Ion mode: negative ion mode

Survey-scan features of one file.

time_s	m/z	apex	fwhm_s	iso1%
1034	528.434	1.2e1	5	-
1034	145.926	1.1e1	3	-
1034	201.855	3.0e1	3	-
1034	222.842	1.8e1	4	-
1034	137.889	1.6e1	16	-
1035	691.532	3.4e1	4	-
1035	325.182	2.8e1	4	-
1035	168.986	6.1e0	4	-
1035	692.518	1.9e1	7	-
1035	125.928	1.2e1	8	-
1035	509.368	9.4e0	3	-
1035	656.503	7.1e0	3	-
1036	339.201	2.1e1	9	-
1036	195.811	1.4e1	3	-
1036	325.177	3.3e1	12	-
1036	527.437	3.0e1	9	-
1036	132.990	1.0e1	6	-
1036	627.441	9.7e0	5	-
1037	118.898	3.3e1	4	-
1037	709.538	1.8e1	4	-
1037	685.500	9.9e0	4	-
1037	833.631	6.3e0	4	-
1038	132.906	2.3e1	6	-
1038	495.323	2.2e1	8	-
1039	236.814	3.3e1	13	-
1039	701.485	1.1e1	5	-
1039	160.837	8.1e0	5	-
1039	453.314	7.1e0	6	-
1039	349.247	6.3e0	5	-
1039	201.856	3.2e1	7	-
1040	482.328	4.3e1	10	-
1040	573.438	1.1e1	4	-
1040	737.577	1.3e1	6	-
1040	759.619	7.1e0	4	-
1041	807.622	1.2e1	8	-
1041	220.819	2.3e1	6	-
1041	714.173	1.5e1	6	-
1042	325.182	2.6e1	5	-
1042	235.821	2.1e1	4	-
1042	572.427	1.6e1	9	-
